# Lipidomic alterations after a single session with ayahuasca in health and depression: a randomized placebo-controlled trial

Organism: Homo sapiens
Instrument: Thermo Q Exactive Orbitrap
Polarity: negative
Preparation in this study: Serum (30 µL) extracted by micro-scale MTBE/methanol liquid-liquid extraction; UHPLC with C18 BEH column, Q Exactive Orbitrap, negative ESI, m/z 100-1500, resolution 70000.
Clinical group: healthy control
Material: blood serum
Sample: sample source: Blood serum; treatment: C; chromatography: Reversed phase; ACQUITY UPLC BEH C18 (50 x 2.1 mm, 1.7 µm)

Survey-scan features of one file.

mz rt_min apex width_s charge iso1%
139.0231 6.16 7.5e4 13 - -
274.9621 6.17 8.8e4 46 - -
445.2431 6.17 7.6e4 35 - -
412.9505 6.18 9.9e4 18 - -
230.9345 6.18 7.5e4 9 - -
217.0173 6.20 1.2e5 3 - -
391.3154 6.20 9.8e4 6 - -
147.0133 6.20 8.1e4 115 - -
229.1078 6.20 8.1e4 27 - -
444.8636 6.20 7.8e4 15 - -
214.1894 6.20 7.7e4 7 - -
229.1442 6.20 7.5e4 5 - -
614.9841 6.21 1.3e5 13 - -
145.0869 6.21 9.8e4 38 - -
298.2467 6.21 8.2e4 14 - -
619.3004 6.21 7.7e4 12 - -
345.1555 6.21 7.4e4 16 - -
604.3615 6.22 1.6e5 9 - -
141.0624 6.22 1.2e5 28 - -
417.3226 6.22 8.6e4 10 - -
389.1819 6.22 7.9e4 4 - -
141.0226 6.23 2.7e5 30 - -
357.1918 6.23 8.1e4 15 - -
479.3233 6.23 7.7e4 13 - -
276.9313 6.25 1.1e5 84 - -
431.2284 6.25 1.0e5 43 - -
140.9717 6.26 1.3e5 21 - -
132.9234 6.26 8.2e4 10 - -
318.0366 6.26 7.8e4 27 - -
157.0355 6.26 7.7e4 35 - -
219.9991 6.26 7.5e4 27 - -
442.8664 6.27 1.3e5 76 - -
300.2626 6.27 9.6e4 24 - -
234.9286 6.27 8.1e4 41 - -
269.0132 6.28 1.0e5 49 - -
246.9941 6.28 9.8e4 13 - -
301.1295 6.28 8.3e4 5 - -
241.1807 6.29 9.3e4 73 - -
356.9769 6.29 9.2e4 42 - -
253.1444 6.29 7.4e4 34 - -
465.3348 6.31 1.0e5 7 - -
117.0558 6.31 8.0e4 21 - -
141.0113 6.32 2.5e5 12 - -
469.8851 6.32 1.7e5 31 - -
141.0242 6.32 1.1e5 13 - -
459.2599 6.32 8.8e4 7 - -
490.8729 6.33 7.9e4 18 - -
424.8562 6.33 7.6e4 38 - -
403.3066 6.34 2.9e5 7 - -
146.9604 6.34 1.6e5 17 - -
375.1660 6.36 9.5e4 28 - -
300.0806 6.36 8.2e4 10 - -
249.1496 6.36 8.1e4 26 - -
259.1551 6.36 7.5e4 28 - -
216.9886 6.37 1.2e5 4 - -
347.8782 6.37 9.8e4 50 - -
257.1030 6.37 9.0e4 12 - -
183.0046 6.39 9.5e4 13 - -
406.9361 6.39 9.1e4 48 - -
492.2464 6.40 9.4e4 17 - -
131.0350 6.40 8.1e4 7 - -
141.0114 6.42 2.4e5 16 - -
636.3494 6.42 8.7e4 8 - -
225.1495 6.42 7.4e4 6 - -
216.9885 6.43 1.3e5 7 - -
451.8750 6.43 8.5e4 9 - -
572.8050 6.43 8.5e4 4 - -
408.8696 6.44 9.5e4 11 - -
176.9809 6.44 8.5e4 36 - -
125.0431 6.44 7.7e4 13 - -
469.3119 6.44 7.7e4 10 - -
188.8976 6.45 2.5e5 116 - -
216.0044 6.45 9.9e4 43 - -
336.9519 6.45 7.6e4 23 - -
146.9597 6.47 1.8e5 37 - -
457.9983 6.47 1.1e5 20 - -
146.9183 6.47 8.1e4 76 - -
123.0564 6.47 7.6e4 6 - -
194.9280 6.48 9.6e4 70 - -
619.3005 6.48 9.3e4 12 - -
229.1442 6.48 9.0e4 13 - -
513.3032 6.48 8.6e4 12 - -
396.1457 6.48 7.7e4 4 - -
285.2072 6.49 9.0e4 21 - -
122.0328 6.49 7.7e4 10 - -
141.0625 6.50 1.1e5 10 - -
396.9827 6.50 1.1e5 84 - -
544.2867 6.51 1.8e5 8 - -
141.0124 6.51 1.6e5 7 - -
465.2797 6.51 1.5e5 21 - -
591.2791 6.51 1.3e5 9 - -
689.5577 6.51 1.3e5 5 - -
407.2650 6.51 1.2e5 25 - -
569.2229 6.51 1.0e5 32 - -
603.2512 6.51 9.8e4 6 - -
817.5790 6.51 9.8e4 7 - -
539.3466 6.51 9.5e4 9 - -
188.9718 6.51 8.7e4 48 - -
479.3228 6.51 8.5e4 20 - -
617.3227 6.51 7.9e4 4 - -
